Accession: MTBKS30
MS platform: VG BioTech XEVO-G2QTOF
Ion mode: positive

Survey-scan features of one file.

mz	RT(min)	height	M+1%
97.969	0.32	2.7e1	-
97.966	0.58	8.2e1	-
122.924	0.82	1.7e3	-
382.072	0.96	8.7e1	-
383.072	1.00	7.6e1	-
160.060	1.10	9.5e1	-
132.137	1.29	2.7e2	-
68.998	1.39	9.0e1	-
129.018	1.45	3.9e1	-
122.070	1.66	1.2e2	-
77.042	1.67	6.2e1	-
77.036	1.71	1.3e2	-
103.053	1.72	8.9e1	-
93.070	1.73	2.3e2	-
91.052	1.73	1.3e2	-
77.040	1.74	1.3e2	-
122.068	1.78	5.1e2	-
94.074	1.78	6.0e1	-
104.060	1.78	5.4e1	-
92.057	1.81	7.1e1	-
121.064	1.81	6.0e3	-
93.070	1.81	7.6e2	-
122.063	1.81	3.4e2	-
103.054	1.82	7.3e2	-
77.038	1.82	4.6e2	-
91.053	1.83	5.1e2	-
72.081	1.96	9.5e1	-
620.214	1.96	2.7e2	-
91.053	2.04	3.4e2	11
95.048	2.04	1.0e2	-
151.075	2.07	1.1e3	-
119.048	2.07	4.9e2	-
134.058	2.12	1.4e2	-
162.050	2.13	5.6e1	-
232.098	2.14	4.4e2	15
249.123	2.14	7.0e2	-
160.039	2.14	8.4e1	-
204.099	2.14	5.7e1	-
178.049	2.15	1.0e2	-
163.038	2.21	3.2e3	18
72.081	2.21	6.0e2	-
89.038	2.21	3.6e2	-
251.138	2.22	3.2e3	17
89.107	2.22	8.3e2	-
145.028	2.22	7.6e2	13
234.112	2.22	6.2e2	-
135.044	2.22	6.0e2	-
117.033	2.22	5.3e2	-
79.054	2.22	4.8e1	-
72.080	2.23	4.0e2	-
98.062	2.26	2.4e1	-
236.114	2.39	6.2e1	-
89.038	2.41	1.1e3	11
98.060	2.41	1.2e2	-
77.039	2.41	1.1e2	-
251.138	2.41	1.6e4	16
234.112	2.41	4.2e3	16
135.043	2.41	3.0e3	12
89.107	2.41	2.3e3	9
72.080	2.41	1.2e3	7
146.028	2.41	3.0e2	-
107.048	2.41	2.9e2	-
163.038	2.42	1.8e4	11
145.027	2.42	4.2e3	11
117.032	2.42	2.5e3	11
115.085	2.42	2.6e2	-
79.054	2.42	1.7e2	-
77.036	2.42	8.5e1	-
250.122	2.48	1.3e2	-
235.119	2.48	4.9e1	-
232.102	2.50	3.7e2	-
232.091	2.50	3.7e2	-
190.048	2.50	1.8e2	-
160.036	2.50	1.4e2	-
72.082	2.50	1.3e2	-
164.044	2.50	1.1e2	-
249.122	2.51	1.0e3	-
178.049	2.51	1.5e2	-
89.109	2.51	9.2e1	-
89.104	2.53	8.5e1	-
145.022	2.55	8.6e1	-
163.034	2.56	2.1e2	-
366.133	2.57	4.2e1	-
164.040	2.60	5.5e1	-
250.127	2.60	1.8e2	-
240.614	2.60	9.0e1	-
134.035	2.61	2.5e1	-
162.058	2.61	2.8e1	-
240.606	2.62	1.1e2	-
250.131	2.62	2.7e2	-
134.041	2.67	1.0e2	-
177.054	2.68	4.3e3	9
145.028	2.68	2.1e3	11
117.033	2.68	9.5e2	9
178.056	2.68	5.0e2	-
134.035	2.68	1.2e2	-
72.079	2.68	1.2e2	-
265.155	2.68	3.2e3	18
89.106	2.68	3.1e2	-
149.058	2.68	3.1e2	-
